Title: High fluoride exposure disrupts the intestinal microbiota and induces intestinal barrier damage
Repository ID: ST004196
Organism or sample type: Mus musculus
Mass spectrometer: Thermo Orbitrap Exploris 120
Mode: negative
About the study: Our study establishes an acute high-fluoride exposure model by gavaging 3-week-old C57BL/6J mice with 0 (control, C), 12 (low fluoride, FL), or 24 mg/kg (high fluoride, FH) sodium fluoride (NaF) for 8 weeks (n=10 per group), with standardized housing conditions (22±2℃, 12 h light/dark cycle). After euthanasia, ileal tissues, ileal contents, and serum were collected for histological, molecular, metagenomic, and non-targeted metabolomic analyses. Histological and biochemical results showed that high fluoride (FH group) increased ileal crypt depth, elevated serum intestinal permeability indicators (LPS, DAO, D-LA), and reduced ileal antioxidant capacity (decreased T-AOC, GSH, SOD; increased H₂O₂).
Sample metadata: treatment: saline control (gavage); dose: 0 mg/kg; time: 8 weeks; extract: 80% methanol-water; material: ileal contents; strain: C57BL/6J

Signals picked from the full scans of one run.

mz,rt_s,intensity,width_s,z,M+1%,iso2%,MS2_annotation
128.572,256,6.4e6,5,-,-,-,
484.273,256,2.4e7,4,1,28,-,
221.085,256,6.8e6,19,-,-,-,
496.273,257,1.8e8,8,1,30,-,
464.301,257,4.0e7,2,1,31,-,
979.591,257,2.1e7,3,1,58,22,
529.268,257,8.1e6,2,2,74,-,
598.213,257,7.4e6,6,1,42,-,
963.597,257,7.1e6,3,1,58,20,
614.208,258,1.3e7,6,1,42,14,
906.574,258,5.1e6,2,1,55,-,
453.285,258,2.6e7,3,1,32,6,
407.279,258,1.4e7,3,1,28,-,
922.569,258,1.3e7,2,1,66,21,
500.760,258,8.0e6,2,2,58,-,
316.122,258,4.7e6,3,-,-,-,
521.323,259,6.6e6,2,1,38,9,C28H45N2O7-
977.575,259,1.3e7,2,1,59,-,
535.337,259,6.3e6,3,1,39,10,
462.285,260,4.2e7,3,1,31,-,C26H40NO6-
961.581,260,6.2e6,2,1,53,-,
537.723,261,6.7e6,2,2,60,-,
996.497,261,5.0e6,2,1,52,24,
481.207,261,6.4e7,2,1,28,-,C24H33O10-
451.269,261,8.4e6,3,1,31,-,C25H39O7-
499.752,261,5.8e6,3,2,46,-,
415.196,261,5.5e6,3,1,18,-,
426.194,262,7.4e6,4,1,42,8,
429.212,262,2.3e7,2,1,23,5,C21H33O9-
485.220,263,3.8e7,4,1,27,-,
531.299,263,3.4e7,7,1,30,-,
361.201,263,9.4e6,2,1,26,-,
510.252,263,4.2e7,4,1,32,-,
365.232,263,1.9e7,2,1,25,3,
354.191,263,5.2e6,2,1,20,-,C18H28NO6-
554.315,263,1.5e7,8,1,36,-,
478.317,263,9.7e6,3,1,30,5,
283.154,263,6.8e6,3,1,18,-,C15H23O5-
510.288,263,6.2e6,4,1,29,-,
547.385,263,5.0e6,2,1,41,7,
553.337,264,1.8e7,2,1,31,7,C30H49O9-
599.342,264,8.7e6,2,1,39,11,C31H51O11-
494.311,264,2.4e7,2,1,28,6,C27H44NO7-
542.315,264,2.2e7,2,1,33,7,
467.264,265,9.6e6,3,1,31,-,C25H39O8-
421.259,265,5.8e6,2,1,26,-,C24H37O6-
288.619,265,1.0e7,14,1,6,-,
590.245,265,7.3e6,5,1,35,12,C27H44NO9S2-
495.223,265,6.2e6,3,1,29,7,C25H35O10-
543.262,265,8.0e6,5,-,-,-,
508.757,265,5.5e6,4,2,47,-,
909.501,265,4.6e6,2,1,57,-,
487.236,266,4.3e8,6,1,27,4,
469.280,266,6.0e7,3,1,27,5,
911.517,266,1.5e7,4,1,55,18,
922.570,266,6.7e6,3,1,58,24,
490.234,266,5.0e6,5,1,23,-,
271.061,266,4.6e6,2,1,19,-,
453.285,266,1.6e8,3,1,27,5,
895.523,266,8.1e7,3,1,55,19,
570.342,266,1.5e7,3,1,38,11,C33H48NO7-
831.561,266,1.4e7,2,1,49,16,
906.574,266,1.0e7,3,1,53,18,
704.903,266,4.7e6,2,2,76,-,
407.279,266,8.5e7,3,1,26,4,C24H39O5-
815.566,266,2.9e7,2,1,58,15,C48H79O10-
500.760,266,1.6e7,3,2,56,-,
476.301,266,1.1e7,3,1,29,-,
227.128,266,9.3e6,3,-,-,-,
583.312,266,8.0e6,3,1,34,-,
530.286,267,1.1e7,6,-,-,-,
528.299,267,8.7e6,4,-,-,-,
443.256,267,5.1e6,3,1,31,-,
462.285,267,7.5e6,3,1,32,-,
556.331,267,1.1e7,8,1,38,7,
673.290,268,5.3e6,4,1,34,-,
568.327,268,4.4e7,3,1,39,-,C33H46NO7-
529.283,268,3.4e7,6,-,-,-,
546.255,268,8.0e6,4,1,27,-,
545.278,269,2.0e7,4,1,29,-,C27H45O9S-
891.491,269,5.5e6,3,1,55,-,
403.248,269,1.3e7,2,1,29,-,C24H35O5-
451.269,270,1.4e7,3,1,28,-,C25H39O7-
449.254,270,1.1e7,3,1,31,-,C25H37O7-
405.264,270,5.8e6,3,1,31,-,
515.267,270,1.3e7,3,1,32,-,
415.048,270,5.0e6,3,1,25,-,
333.089,270,4.7e6,2,1,20,31,
496.273,270,1.0e8,10,1,29,-,
423.274,271,1.7e7,5,1,26,6,
498.744,271,5.0e6,2,2,55,-,
469.226,271,7.8e6,3,1,34,4,
952.544,271,1.1e7,2,1,52,18,
464.301,272,1.2e8,2,1,32,6,
100.933,272,8.8e6,8,-,-,-,
564.226,272,5.5e6,2,1,45,10,
872.587,272,2.2e7,2,1,58,20,
500.760,272,1.4e7,7,2,59,-,
831.561,272,5.2e6,1,1,60,-,
390.195,272,4.6e6,4,1,18,-,
895.523,272,2.7e7,4,1,55,21,
90.619,272,1.6e7,1,-,-,-,
704.903,272,1.0e7,6,-,-,-,
453.284,273,6.3e8,7,1,28,5,
407.279,273,6.3e7,6,1,26,5,C24H39O5-
816.067,273,3.0e7,2,1,22,2,
90.731,273,9.1e6,3,-,-,-,
365.033,273,1.1e7,6,-,-,-,
448.306,273,1.0e7,3,1,30,6,
705.404,274,8.5e6,6,-,-,-,
811.535,274,3.3e7,3,1,58,-,
449.254,274,1.5e7,2,1,32,-,C25H37O7-
403.248,274,1.5e7,2,1,28,-,C24H35O5-
873.608,274,4.6e6,2,1,58,-,
451.269,275,1.5e7,2,1,25,-,C25H39O7-
517.283,275,4.8e6,6,1,35,-,
453.326,276,4.9e6,6,-,-,-,
239.165,276,4.8e6,3,1,16,-,C14H23O3-
815.565,276,5.7e8,3,1,55,15,
816.067,276,8.6e7,2,1,22,2,
90.619,276,2.4e7,2,-,-,-,
90.731,276,1.3e7,2,-,-,-,
443.256,276,7.9e6,7,1,31,33,
507.204,276,7.3e6,3,-,-,-,
375.184,276,6.9e6,6,1,23,-,
525.215,277,9.3e6,6,1,36,10,
886.603,277,6.1e6,2,1,61,20,
478.316,277,1.6e7,3,1,29,4,
538.320,277,4.8e6,3,1,37,8,
395.007,277,1.1e7,8,1,21,-,C16H11O10S-
978.627,278,1.2e7,2,1,59,19,
134.894,278,4.9e6,3,-,-,-,
393.264,278,4.8e6,2,1,25,-,
570.342,279,6.7e7,1,1,37,8,
471.241,279,1.0e7,2,1,31,-,
288.619,279,5.2e6,3,2,37,-,
500.291,279,1.4e7,2,-,-,-,
598.214,279,5.9e6,2,1,37,12,
904.559,279,9.6e7,1,1,57,-,
976.613,279,1.9e7,1,1,71,-,
499.752,279,8.4e6,1,2,41,-,
902.543,279,6.6e6,1,1,59,-,
702.888,279,5.7e6,2,2,74,-,
937.569,279,5.5e6,1,1,51,-,
451.269,279,3.4e8,3,1,27,-,C25H39O7-
405.263,279,2.8e8,3,1,27,3,
811.534,280,5.8e8,2,1,54,-,
90.283,280,1.4e7,2,-,-,-,
441.240,280,1.4e7,3,1,29,34,
505.189,280,1.0e7,3,1,33,-,
813.548,281,6.1e8,3,1,50,-,
90.395,281,2.4e7,2,-,-,-,
90.507,281,1.3e7,3,-,-,-,
90.619,281,6.0e6,1,-,-,-,
525.215,281,9.6e6,4,-,-,-,
507.205,281,1.0e7,3,1,32,8,
443.256,282,5.6e6,4,-,-,-,
815.563,282,2.7e8,3,1,46,12,
466.226,282,5.1e6,5,-,-,-,
407.280,282,3.7e7,4,1,30,5,
816.067,282,3.2e7,3,1,28,-,
704.901,282,4.6e6,4,2,82,-,
90.731,282,4.5e6,3,-,-,-,
453.285,282,4.4e8,4,1,27,5,
815.059,282,5.6e6,2,-,-,-,
906.574,283,4.0e7,4,1,59,19,
595.275,283,4.7e6,2,1,28,-,C30H43O12-
498.288,283,5.8e8,6,1,30,4,
554.315,283,1.6e7,14,1,34,-,
500.759,283,6.5e6,3,2,46,-,
315.050,283,6.1e6,3,1,16,-,
939.584,283,4.6e6,3,1,51,21,
449.254,284,6.3e6,2,1,30,-,C25H37O7-
403.248,284,5.1e6,3,1,31,-,
471.241,284,6.0e6,3,1,22,-,
598.213,284,9.0e6,4,1,46,13,
531.299,284,6.0e7,6,1,31,6,
296.616,284,2.6e7,10,2,28,-,
134.894,284,6.6e6,10,-,-,-,
288.619,284,6.2e6,10,2,31,-,
554.347,284,6.2e6,3,1,36,8,
253.144,285,1.3e7,2,1,16,-,C14H21O4-
514.283,285,5.5e6,12,-,-,-,
451.269,286,3.8e8,3,1,28,-,C25H39O7-
811.534,286,1.0e8,2,1,53,-,
100.933,286,1.8e7,5,-,-,-,
499.752,286,6.4e6,4,2,58,-,
386.236,286,5.4e6,32,1,24,-,
505.189,286,6.6e6,3,1,43,-,
523.200,286,4.7e6,3,1,36,-,
813.549,286,8.0e7,3,1,47,-,
815.563,286,3.3e7,3,1,47,12,
591.343,286,1.1e7,3,1,42,9,C35H47N2O6-
216.853,286,6.7e6,11,-,-,-,
372.184,286,6.4e6,7,1,21,-,
567.317,286,6.1e6,3,1,36,9,
595.275,287,1.1e7,3,1,31,8,C30H43O12-
869.576,287,5.7e6,2,1,53,-,
871.590,287,4.7e6,2,1,59,23,
556.331,288,2.8e7,6,1,35,7,C29H50NO7S-
463.305,288,1.1e7,3,1,31,-,C27H43O6-
520.363,288,5.0e6,3,1,33,7,C30H50NO6-
509.311,288,9.7e6,3,1,28,-,C28H45O8-
344.153,288,6.3e6,5,1,18,-,
554.348,288,2.2e7,2,1,38,7,C33H48NO6-
525.252,288,8.2e6,6,1,31,-,
255.160,288,5.0e6,3,1,18,-,
465.303,289,9.4e6,11,-,-,-,
518.348,289,4.3e7,2,1,32,6,C30H48NO6-
265.144,289,1.0e7,2,1,19,-,
618.273,290,6.0e6,2,1,38,-,
924.619,290,5.1e6,2,1,63,-,
478.262,291,7.1e6,5,1,34,-,
538.320,291,4.9e6,3,1,33,-,
631.348,291,1.6e7,3,1,38,10,C35H51O10-
799.570,291,1.1e7,2,1,48,12,
552.332,291,9.7e7,2,1,37,-,C33H46NO6-
437.290,291,5.4e7,2,1,28,4,C25H41O6-
652.257,291,1.1e7,2,1,46,14,
783.577,291,8.9e6,2,1,54,16,C48H79O8-
960.617,291,7.3e6,4,-,-,-,
797.556,292,1.6e7,3,1,52,-,
958.603,293,1.5e7,3,1,61,-,
451.269,293,5.5e8,2,1,27,-,C25H39O7-
811.534,293,1.2e8,1,1,51,-,
523.199,293,3.1e7,2,1,35,-,
505.189,293,1.5e7,2,1,35,-,
441.240,293,1.3e7,2,1,29,31,
524.299,293,6.5e6,11,-,-,-,LPS 18:0; C24H48NO9P [M-H]-
90.171,293,4.9e6,1,-,-,-,
813.549,293,1.6e8,1,1,51,-,
90.395,293,6.3e6,1,-,-,-,
90.730,294,1.8e7,1,-,-,-,
815.564,295,1.6e9,3,1,53,16,C48H79O10-
90.731,295,3.7e7,2,-,-,-,
443.256,295,3.0e7,4,1,25,29,
525.215,295,2.7e7,5,1,37,-,
851.543,295,1.2e7,4,1,52,51,C48H80ClO10-
470.275,295,1.1e7,3,1,28,-,
90.842,295,1.1e7,3,-,-,-,
267.160,295,7.3e6,3,1,14,-,C15H23O4-
90.619,295,6.9e7,3,-,-,-,
132.923,295,6.3e6,3,-,-,-,
507.205,296,2.7e7,4,1,35,-,
100.933,296,2.7e7,6,-,-,-,
115.920,296,6.0e6,6,-,-,-,
873.608,297,1.9e7,3,1,54,18,
453.284,297,4.9e8,5,1,28,5,
407.279,297,2.2e8,5,1,27,5,
144.923,297,2.0e7,23,-,-,-,
815.484,297,7.1e6,4,-,-,-,
115.920,297,5.6e6,14,-,-,-,
465.322,297,5.1e6,3,1,30,-,
500.759,297,4.7e6,3,2,62,-,
799.571,298,1.2e8,2,1,51,15,
593.359,298,1.0e7,2,1,36,8,C35H49N2O6-
405.264,298,5.2e6,7,-,-,-,
88.842,298,5.0e6,1,-,-,-,
391.284,298,2.7e7,3,1,26,4,
491.210,298,1.6e7,3,1,34,9,
797.556,298,8.0e6,3,1,54,-,
437.290,299,3.2e8,3,1,28,5,C25H41O6-
783.576,299,1.1e8,2,1,54,15,
87.065,299,4.9e6,2,-,-,-,
759.287,299,5.2e6,3,1,45,13,
524.299,299,7.3e6,26,1,28,5,LPS 18:0; C24H48NO9P [M-H]-
527.267,300,3.3e7,6,1,28,-,
448.306,301,3.0e7,2,1,28,5,
296.616,301,1.5e7,26,2,33,-,
548.231,301,6.0e6,2,1,35,10,
545.314,301,4.7e6,7,-,-,-,
520.363,302,5.0e7,2,1,34,6,
620.289,302,9.1e6,2,1,42,11,
471.311,302,5.6e6,2,1,32,7,
928.650,302,5.0e6,2,1,62,22,
529.283,303,2.2e7,10,1,29,3,
100.933,303,2.2e7,3,-,-,-,
554.347,304,1.4e8,3,1,36,7,
654.273,304,1.8e7,3,1,46,14,
962.634,304,2.1e7,3,1,65,23,
944.624,304,5.0e6,2,1,61,26,
435.274,304,7.6e7,3,1,28,4,
305.175,304,1.1e7,3,1,17,3,
797.556,304,1.1e7,3,1,51,-,
389.269,304,6.6e6,3,1,27,-,
507.205,305,8.5e6,3,1,35,9,
351.180,305,8.4e6,3,1,20,4,C19H27O6-
713.462,305,6.0e6,3,1,49,16,
816.570,305,1.3e7,6,-,-,-,
433.259,305,9.9e6,3,1,27,-,
629.332,306,8.7e6,3,1,42,-,
134.894,306,6.8e6,14,-,-,-,
465.321,308,1.8e7,2,1,31,5,
385.222,308,1.0e7,2,1,22,4,C20H33O7-
799.571,308,2.9e7,2,1,54,15,
565.247,308,7.4e6,2,1,39,14,
857.613,308,6.3e6,2,1,48,19,
437.290,309,1.8e8,3,1,29,5,C25H41O6-
391.284,309,9.4e7,3,1,26,4,C24H39O4-
783.576,309,4.5e7,2,1,53,15,
491.210,309,1.4e7,2,1,36,10,
427.261,309,6.2e6,3,1,28,31,
144.923,309,1.5e7,4,-,-,-,
467.300,309,8.3e6,3,1,31,5,
781.561,310,1.0e7,2,1,56,-,
797.556,310,6.5e6,2,1,56,-,
463.306,310,2.0e7,3,1,31,-,C27H43O6-
435.274,310,1.6e7,3,1,29,-,C25H39O6-
563.230,310,4.7e6,3,1,43,-,
405.264,311,5.8e6,3,1,26,-,
513.288,312,4.6e6,11,-,-,-,
660.167,313,6.0e6,9,1,43,-,
779.545,314,7.1e6,2,1,56,25,C48H75O8-
489.194,314,4.8e6,2,1,37,-,
144.923,314,1.4e7,7,1,1,-,
482.294,314,1.0e7,8,1,29,4,
538.320,315,7.0e6,11,1,34,-,
331.191,318,5.7e6,2,1,20,2,C20H27O4-
639.410,318,5.4e6,2,1,40,8,C35H59O10-
144.923,319,1.3e7,4,-,-,-,
134.894,319,6.0e6,2,-,-,-,
389.269,320,2.7e7,4,1,26,3,
134.894,321,7.0e6,2,-,-,-,
435.274,322,2.7e7,5,1,27,-,C25H39O6-
398.265,323,1.1e7,2,1,22,3,C20H36N3O5-
515.304,324,2.0e7,10,1,30,5,
359.222,324,9.0e6,2,1,24,2,C22H31O4-
87.065,326,4.9e6,1,-,-,-,
437.290,326,1.5e8,3,1,29,4,C25H41O6-
391.284,326,1.3e7,3,1,27,4,
783.575,327,1.5e8,2,1,52,15,
491.210,327,2.0e7,3,1,36,8,
466.307,327,8.3e6,53,-,-,-,
87.065,327,6.4e6,1,-,-,-,
144.923,327,1.9e7,6,-,-,-,
400.215,327,8.9e6,14,1,21,-,
216.853,327,7.2e6,28,-,-,-,
197.808,329,7.3e6,11,-,-,-,
195.811,329,5.9e6,11,-,-,-,
134.894,329,7.9e6,9,-,-,-,
87.064,330,6.1e6,1,-,-,-,
437.290,331,3.2e8,4,1,28,5,C25H41O6-
87.065,331,2.2e7,3,-,-,-,
115.920,331,7.7e6,4,-,-,-,
577.373,331,6.6e6,3,1,41,9,C33H53O8-
783.575,331,5.4e8,3,1,54,16,C48H79O8-
391.284,331,2.4e8,4,1,26,4,
144.923,331,3.4e7,5,-,-,-,
87.176,331,1.2e7,3,-,-,-,
491.209,331,5.4e7,3,1,36,9,
781.561,332,2.4e7,3,1,56,-,
101.933,332,5.2e6,6,-,-,-,
117.928,332,5.0e6,6,1,9,-,
389.269,332,8.5e6,3,1,26,-,C24H37O4-
435.274,332,6.3e6,4,1,28,-,C25H39O6-
819.552,332,6.1e6,4,1,55,-,C48H80ClO8-
427.261,332,2.0e7,4,1,25,35,
509.220,332,8.8e6,4,1,39,-,
857.595,332,5.7e6,4,1,62,-,
134.894,334,9.0e6,3,-,-,-,
455.316,334,7.7e6,3,1,35,6,C29H43O4-
504.368,335,1.2e7,2,1,31,7,C30H50NO5-
538.353,335,4.3e7,2,1,37,7,
540.330,335,1.1e7,3,1,28,7,
638.278,335,6.2e6,3,1,49,14,
134.894,336,7.3e6,2,-,-,-,
623.379,337,5.3e6,3,1,38,9,C34H55O10-
269.154,337,4.9e6,2,1,19,-,C18H21O2-
195.811,338,6.7e6,7,-,-,-,
197.808,338,8.4e6,7,-,-,-,
134.894,338,6.8e6,2,-,-,-,
452.277,339,5.8e6,3,-,-,-,LPE 16:0; C21H44NO7P [M-H]-
575.358,340,5.4e6,2,1,37,-,
540.329,341,1.2e8,3,1,28,6,
612.260,341,7.9e6,4,1,38,12,
134.894,341,6.5e6,2,-,-,-,
488.247,342,6.0e6,3,1,28,5,C27H38NO5S-
134.894,343,6.6e6,1,-,-,-,
134.894,344,6.9e6,2,-,-,-,
637.395,344,4.6e6,3,1,42,10,C35H57O10-
429.296,345,5.5e6,3,1,25,4,C22H41N2O6-
134.894,346,6.5e6,1,-,-,-,
134.894,347,7.0e6,2,-,-,-,
144.923,349,2.5e7,11,-,-,-,
115.921,350,4.6e6,3,1,5,-,
297.243,351,6.3e6,3,1,20,2,
453.301,352,5.1e6,2,1,33,-,
134.894,353,6.8e6,2,-,-,-,
453.285,353,7.1e6,3,1,27,-,
115.921,354,4.7e6,2,-,-,-,
144.923,355,2.7e7,5,-,-,-,
134.894,355,7.3e6,2,-,-,-,
101.934,356,4.5e6,2,-,-,-,
390.264,357,5.5e6,2,1,26,4,
115.921,357,5.1e6,3,-,-,-,
366.264,358,8.4e6,2,1,23,3,
579.390,358,5.3e6,4,1,37,8,
195.811,358,1.6e7,25,1,2,-,
197.808,358,2.0e7,26,1,2,-,
144.923,360,4.3e7,4,-,-,-,
